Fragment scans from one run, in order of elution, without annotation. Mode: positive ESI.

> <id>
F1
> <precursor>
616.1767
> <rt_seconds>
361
#Mass,height
80.942,9
194.932,11
377.251,10
407.246,9
409.105,10
433.289,10
437.254,12
526.799,9
557.164,40
558.193,12
559.205,15
572.159,11
586.171,9
616.179,100

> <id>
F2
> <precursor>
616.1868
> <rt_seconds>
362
#Mass,height
274.929,15
325.224,16
334.103,15
393.962,20
413.975,20
437.260,23
478.973,15
549.248,14
555.179,21
557.165,100
558.173,32
559.165,15
572.131,16
614.182,32

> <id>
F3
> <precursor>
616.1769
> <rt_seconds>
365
#Mass,height
200.953,12
238.924,14
393.971,23
437.271,14
475.978,11
477.975,11
540.009,19
540.088,11
545.147,12
557.163,76
558.166,20
572.144,14
614.180,11
616.178,100

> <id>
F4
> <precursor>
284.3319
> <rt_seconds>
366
#Mass,height
129.129,6
157.022,6
184.095,9
207.097,8
222.893,10
239.914,6
284.329,100

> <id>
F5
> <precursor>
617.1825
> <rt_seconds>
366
#Mass,height
285.077,14
289.940,19
331.961,15
351.961,14
393.970,22
415.975,18
455.989,25
475.999,20
477.993,45
540.005,100
557.165,99
558.018,30
558.165,16
617.187,44

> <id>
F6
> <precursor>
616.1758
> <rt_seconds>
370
#Mass,height
148.070,10
217.044,10
280.988,9
390.873,8
393.975,10
414.961,10
457.998,10
555.167,12
557.164,72
557.289,9
558.010,16
558.171,22
614.176,16
616.176,100

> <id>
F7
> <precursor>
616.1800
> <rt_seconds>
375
#Mass,height
205.011,8
226.952,6
287.016,7
300.905,8
346.817,6
394.025,6
512.733,7
539.999,13
557.164,62
558.009,8
558.176,21
559.167,8
614.173,13
616.179,100

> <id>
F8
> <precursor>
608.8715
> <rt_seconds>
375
#Mass,height
149.045,11
200.951,100
239.081,13
269.221,15
273.098,14
281.053,22
284.976,14
285.004,18
287.006,17
299.064,17
338.939,11
355.068,28
419.991,11
572.156,10

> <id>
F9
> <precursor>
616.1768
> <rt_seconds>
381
#Mass,height
140.064,5
158.960,5
210.050,5
250.107,6
268.997,5
393.047,5
480.947,6
540.002,9
543.164,6
557.164,40
558.161,16
613.343,5
614.181,7
616.179,100

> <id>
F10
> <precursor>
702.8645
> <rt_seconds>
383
#Mass,height
83.058,20
158.963,30
226.954,100
292.956,16
294.860,18
315.191,9
362.930,12
365.133,13
366.138,11
421.932,10
446.901,10
514.944,10
516.120,10
577.136,9

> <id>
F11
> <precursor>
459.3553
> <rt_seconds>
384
#Mass,height
83.048,5
120.987,7
140.955,7
151.144,6
179.107,6
183.972,9
184.886,14
207.043,8
302.811,7
322.206,6
406.247,11
456.442,6
457.352,5
459.354,100

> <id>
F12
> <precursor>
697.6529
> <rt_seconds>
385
#Mass,height
128.953,14
200.951,29
218.936,8
226.953,35
243.985,7
360.322,100
361.330,19
362.320,13
362.926,15
365.136,8
422.992,9
453.286,10
562.753,9
682.363,8

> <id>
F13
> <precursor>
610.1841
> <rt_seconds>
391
#Mass,height
149.043,11
200.952,100
225.041,12
239.092,37
267.002,10
281.048,12
285.008,18
286.015,11
299.064,32
336.922,10
355.070,47
356.069,29
400.988,12
415.036,10

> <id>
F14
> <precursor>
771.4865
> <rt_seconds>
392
#Mass,height
158.962,40
200.950,16
226.951,72
252.881,13
346.882,13
362.925,28
368.896,10
378.909,19
437.194,100
438.185,18
488.892,14
498.822,16
536.948,11
771.497,52

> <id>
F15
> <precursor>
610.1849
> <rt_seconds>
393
#Mass,height
147.066,18
149.045,18
200.950,100
221.085,22
239.096,56
267.000,32
281.053,27
285.011,58
299.060,62
300.064,18
355.070,76
356.071,27
357.073,17
400.988,22

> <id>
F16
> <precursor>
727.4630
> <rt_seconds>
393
#Mass,height
128.953,25
159.972,8
185.883,10
216.939,9
226.953,12
252.877,14
266.863,10
284.841,10
294.865,10
339.349,10
388.842,18
488.888,9
679.892,10
727.465,100

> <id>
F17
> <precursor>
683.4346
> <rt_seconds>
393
#Mass,height
90.975,21
158.963,10
214.116,9
226.874,9
226.949,15
341.131,10
346.025,9
346.816,13
355.261,18
411.106,12
456.818,9
480.840,10
656.191,16
683.436,100

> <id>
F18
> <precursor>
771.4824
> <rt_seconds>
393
#Mass,height
90.977,17
158.963,18
200.952,22
226.952,100
288.903,10
294.863,13
294.940,18
362.929,14
437.189,42
438.202,17
495.858,8
514.824,8
585.929,9
771.488,58

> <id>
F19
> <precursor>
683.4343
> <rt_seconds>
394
#Mass,height
140.959,6
158.960,6
200.964,8
226.955,13
233.116,7
310.927,10
312.845,7
336.929,8
355.258,6
478.782,6
506.957,6
542.784,6
680.474,9
683.430,100

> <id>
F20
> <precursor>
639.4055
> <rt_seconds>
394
#Mass,height
147.002,6
158.963,13
179.062,5
200.954,7
206.912,5
248.982,7
283.268,9
293.212,6
299.012,6
303.186,8
351.170,6
458.856,6
636.319,6
639.412,100

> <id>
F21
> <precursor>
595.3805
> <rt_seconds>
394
#Mass,height
127.034,7
128.958,7
209.077,7
213.055,6
267.123,14
267.261,6
312.295,6
312.324,8
320.857,9
344.809,12
393.003,8
461.253,6
592.564,9
595.379,100

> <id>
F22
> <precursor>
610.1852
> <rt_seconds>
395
#Mass,height
149.045,16
167.055,14
200.952,83
239.096,45
240.097,14
266.997,19
281.050,20
285.011,37
299.063,26
300.064,16
336.928,15
355.069,100
356.070,21
357.064,21

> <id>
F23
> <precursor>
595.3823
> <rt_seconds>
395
#Mass,height
200.954,16
226.952,13
252.873,15
254.883,10
299.057,22
311.290,17
320.865,17
349.160,10
355.068,43
409.112,10
418.999,15
575.199,14
592.584,11
595.377,100

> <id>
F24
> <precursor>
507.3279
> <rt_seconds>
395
#Mass,height
98.036,14
165.049,8
278.180,8
349.265,8
353.223,14
368.830,8
371.158,5
419.285,8
436.268,6
438.263,7
442.292,9
468.155,9
505.349,12
507.331,100

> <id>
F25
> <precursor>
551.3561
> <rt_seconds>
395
#Mass,height
218.076,6
226.952,5
268.298,5
298.362,5
362.115,6
371.179,5
404.908,5
415.288,5
425.219,5
457.011,5
489.237,8
546.152,5
549.390,5
551.353,100

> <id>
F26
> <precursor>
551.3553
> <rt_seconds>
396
#Mass,height
140.070,7
147.119,9
157.082,8
160.914,7
164.918,9
184.884,7
185.040,7
252.194,5
259.115,8
345.238,13
419.183,6
448.317,7
498.250,6
551.357,100

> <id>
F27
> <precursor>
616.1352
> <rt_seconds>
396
#Mass,height
128.956,49
221.081,36
287.004,46
356.073,50
357.063,58
358.070,37
360.064,39
393.970,58
413.983,39
473.211,44
557.167,100
558.181,63
613.347,61
616.138,97

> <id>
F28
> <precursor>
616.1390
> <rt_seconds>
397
#Mass,height
240.094,45
286.007,36
287.012,47
288.011,48
290.925,31
300.062,45
301.059,39
302.859,31
357.067,72
358.068,37
455.993,50
477.988,36
557.161,100
558.167,49

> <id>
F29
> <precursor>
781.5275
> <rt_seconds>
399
#Mass,height
89.058,11
158.969,12
200.954,13
226.946,23
238.924,12
242.938,18
298.024,12
310.926,43
345.194,11
378.922,29
418.913,11
514.040,11
702.514,13
781.527,100

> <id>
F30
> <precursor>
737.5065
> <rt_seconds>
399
#Mass,height
136.009,5
158.963,7
174.968,8
200.951,15
226.947,5
264.928,13
300.076,6
365.198,7
439.298,6
453.413,5
481.763,6
673.552,7
735.454,10
737.503,100

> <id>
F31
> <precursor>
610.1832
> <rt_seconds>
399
#Mass,height
149.043,24
167.054,15
200.951,81
221.084,15
239.094,41
240.098,14
266.998,22
285.008,70
286.010,18
299.060,62
355.070,100
356.069,39
357.070,22
418.996,14

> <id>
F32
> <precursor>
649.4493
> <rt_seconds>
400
#Mass,height
144.003,6
174.951,10
177.164,6
200.954,10
257.215,6
283.008,8
294.147,6
322.917,6
365.225,8
378.917,10
438.204,7
445.786,7
647.557,7
649.452,100

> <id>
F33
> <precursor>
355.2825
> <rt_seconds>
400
#Mass,height
80.946,8
90.975,8
97.047,13
103.020,8
107.034,6
120.050,6
147.115,6
156.057,7
183.001,6
183.116,6
263.190,7
288.154,8
299.203,7
355.279,100

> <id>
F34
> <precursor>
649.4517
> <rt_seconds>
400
#Mass,height
107.965,11
108.055,10
128.951,15
174.952,20
185.143,9
200.950,11
252.876,22
310.935,14
311.269,13
422.263,12
536.184,11
620.167,9
647.318,15
649.457,100

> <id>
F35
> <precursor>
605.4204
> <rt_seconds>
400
#Mass,height
90.974,8
149.043,12
167.057,12
200.952,86
221.083,12
239.091,28
285.009,31
299.060,35
336.917,10
355.071,50
400.982,9
415.038,8
418.997,15
605.427,100

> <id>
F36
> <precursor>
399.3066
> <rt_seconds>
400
#Mass,height
128.953,38
193.118,7
224.828,7
225.087,7
231.058,8
286.834,4
315.099,5
343.146,7
396.417,6
396.453,5
397.215,7
399.305,100

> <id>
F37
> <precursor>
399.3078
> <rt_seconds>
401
#Mass,height
83.084,10
109.094,8
129.984,5
145.067,9
182.893,7
184.883,13
185.073,8
330.209,10
395.043,4
397.330,7
399.308,100

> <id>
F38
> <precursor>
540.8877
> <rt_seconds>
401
#Mass,height
132.989,6
184.887,18
200.951,100
226.874,11
226.944,8
256.261,46
282.276,10
283.228,6
284.294,20
285.300,6
296.302,6
311.292,9
384.780,6
471.218,6

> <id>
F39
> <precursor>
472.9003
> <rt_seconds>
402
#Mass,height
200.953,100
202.957,6
224.879,5
226.950,11
231.242,6
260.130,9
268.956,6
293.128,6
294.986,6
334.270,6
399.162,5
401.260,5
401.993,5
471.325,10

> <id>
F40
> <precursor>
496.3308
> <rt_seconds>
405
#Mass,height
83.058,9
90.978,78
142.938,10
156.987,7
158.964,100
184.887,7
212.232,7
221.003,8
226.951,81
352.175,11
434.219,7
452.189,8
455.220,7
496.328,72

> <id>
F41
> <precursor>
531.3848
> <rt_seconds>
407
#Mass,height
90.976,18
128.951,4
158.957,4
184.890,4
194.019,4
200.947,5
200.981,4
218.972,5
283.259,14
284.267,6
285.265,4
405.080,6
469.317,5
531.386,100

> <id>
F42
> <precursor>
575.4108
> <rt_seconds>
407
#Mass,height
91.977,8
200.951,11
213.013,9
252.874,7
267.274,9
303.152,6
310.924,8
346.790,13
347.790,7
359.135,8
394.879,8
438.186,7
517.393,7
575.412,100

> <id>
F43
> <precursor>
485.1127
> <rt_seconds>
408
#Mass,height
80.948,15
109.063,7
164.941,8
191.025,9
212.232,10
255.230,8
264.891,10
283.264,34
316.848,10
359.111,11
373.165,11
438.277,9
483.305,10
485.117,100

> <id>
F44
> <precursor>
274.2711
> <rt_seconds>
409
#Mass,height
85.099,6
88.074,27
102.092,10
106.084,8
118.970,6
173.128,7
186.123,4
190.125,8
218.107,6
254.246,16
256.272,8
257.270,7
274.273,100

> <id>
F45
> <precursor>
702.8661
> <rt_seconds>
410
#Mass,height
90.976,12
158.963,13
200.947,4
226.950,100
227.957,6
294.858,4
362.924,13

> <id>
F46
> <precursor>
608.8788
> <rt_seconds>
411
#Mass,height
149.047,17
167.055,29
200.951,100
221.085,37
239.092,42
267.002,27
285.009,63
286.009,17
299.062,44
344.977,15
355.069,85
356.070,38
400.986,21
419.000,14

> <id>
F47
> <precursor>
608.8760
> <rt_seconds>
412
#Mass,height
149.045,24
167.054,16
200.952,100
221.084,23
239.094,55
266.999,18
281.052,18
285.008,25
299.061,35
355.071,93
356.070,24
357.066,18
415.038,14
418.989,13

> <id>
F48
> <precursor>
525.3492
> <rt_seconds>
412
#Mass,height
90.976,10
184.889,16
237.221,9
252.876,39
283.264,51
284.264,14
298.721,12
320.864,13
378.922,11
457.325,26
458.328,13
522.598,30
523.600,10
525.349,100

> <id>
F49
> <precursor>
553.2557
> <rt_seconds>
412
#Mass,height
90.977,8
128.957,6
148.944,5
226.949,6
238.925,4
255.118,6
269.301,4
371.172,4
399.208,5
419.195,7
420.186,7
550.629,62
551.631,17
553.256,100

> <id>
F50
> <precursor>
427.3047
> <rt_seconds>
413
#Mass,height
90.977,100
111.076,8
156.946,7
158.964,93
184.888,12
189.017,8
205.984,7
213.095,9
225.883,10
226.955,15
235.123,6
301.138,11
357.147,16
427.301,91

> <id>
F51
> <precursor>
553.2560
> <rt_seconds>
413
#Mass,height
128.954,2
147.002,2
186.113,2
200.952,3
226.951,3
298.342,2
311.302,4
419.188,7
420.183,3
437.271,3
550.333,2
550.632,27
551.630,13
553.256,100

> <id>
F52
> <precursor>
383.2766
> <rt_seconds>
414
#Mass,height
123.040,10
125.099,9
153.130,7
179.033,9
197.946,7
231.115,7
231.983,7
250.179,9
251.177,8
270.283,7
316.195,8
351.024,6
381.258,8
383.278,100

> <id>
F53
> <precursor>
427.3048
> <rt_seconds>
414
#Mass,height
90.977,91
127.114,13
158.964,100
171.003,8
189.015,19
203.897,7
209.183,7
226.950,18
255.153,8
315.123,19
357.146,20
358.159,23
425.414,9
427.303,78

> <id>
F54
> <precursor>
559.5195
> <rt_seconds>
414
#Mass,height
90.977,31
128.951,7
162.998,8
216.919,17
217.089,9
220.955,9
226.956,16
227.053,8
285.812,11
357.149,14
389.232,8
556.269,9
556.404,11
559.519,100

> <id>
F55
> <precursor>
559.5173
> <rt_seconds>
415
#Mass,height
81.071,6
82.945,8
90.977,6
157.065,5
158.962,15
211.192,6
216.926,14
238.929,5
300.288,5
311.305,6
357.149,5
357.229,5
407.196,5
559.518,100

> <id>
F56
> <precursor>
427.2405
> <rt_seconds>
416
#Mass,height
90.977,100
97.102,10
158.964,66
167.100,9
226.945,13
246.852,6
262.188,4
301.144,7
302.145,5
316.128,5
357.150,9
382.302,4
425.289,7
427.242,12

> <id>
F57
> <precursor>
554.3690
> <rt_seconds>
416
#Mass,height
158.970,27
200.951,27
216.925,20
226.953,26
238.931,13
254.103,14
277.140,10
296.299,14
396.976,11
419.199,17
508.503,12
551.632,31
552.653,12
554.371,100

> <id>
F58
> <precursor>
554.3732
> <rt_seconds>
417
#Mass,height
90.977,16
128.954,5
158.961,12
201.921,10
216.920,12
218.082,6
226.953,15
322.135,6
351.094,6
497.387,7
551.632,35
552.376,6
552.640,12
554.372,100

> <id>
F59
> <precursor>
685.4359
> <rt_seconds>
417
#Mass,height
90.975,13
158.962,9
200.952,15
216.921,14
226.954,18
239.054,11
248.251,11
336.924,11
353.275,25
394.919,9
620.017,9
624.445,9
681.789,10
685.435,100

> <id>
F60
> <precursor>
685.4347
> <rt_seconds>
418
#Mass,height
95.082,7
158.962,24
174.957,6
257.017,6
347.073,8
406.182,6
416.980,9
420.906,6
425.119,7
553.318,7
601.006,10
640.550,7
683.556,9
685.436,100

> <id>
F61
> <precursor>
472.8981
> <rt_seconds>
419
#Mass,height
84.057,13
90.974,11
132.986,22
184.883,10
200.951,100
212.227,12
217.144,13
249.118,11
250.178,14
335.100,12
387.324,11
413.331,11
458.355,16
471.332,48

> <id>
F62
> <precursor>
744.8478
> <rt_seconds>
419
#Mass,height
83.058,7
158.963,5
200.951,100
226.949,10
268.937,5
336.926,37
337.928,6
404.840,4
404.909,10
472.898,6
572.852,5

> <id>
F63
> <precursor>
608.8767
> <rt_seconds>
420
#Mass,height
147.065,9
149.044,14
167.054,15
200.950,100
221.084,22
239.096,40
281.050,15
285.011,22
299.060,25
336.926,19
344.975,11
355.069,64
356.069,19
357.068,9

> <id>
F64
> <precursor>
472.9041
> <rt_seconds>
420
#Mass,height
90.977,6
91.052,8
114.141,7
158.967,10
200.954,100
201.954,9
249.192,8
261.054,7
303.189,7
321.241,7
328.118,6
406.323,6
471.327,40
471.382,12

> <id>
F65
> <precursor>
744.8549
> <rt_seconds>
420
#Mass,height
83.062,17
158.960,6
200.950,100
216.921,5
226.950,24
264.933,8
336.929,34
404.904,12
488.376,4
678.496,5

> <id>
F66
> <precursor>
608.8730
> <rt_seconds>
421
#Mass,height
147.066,10
149.044,20
167.054,12
200.952,100
221.085,13
226.951,8
239.094,30
266.996,7
281.050,19
285.009,35
299.061,27
355.069,58
356.070,18
418.991,12

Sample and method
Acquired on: maXis
Medium: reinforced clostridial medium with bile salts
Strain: Clostridium sp. KLE 1755
Time: 72 h anaerobic incubation
Run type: medium control
Extract: methanol
Method: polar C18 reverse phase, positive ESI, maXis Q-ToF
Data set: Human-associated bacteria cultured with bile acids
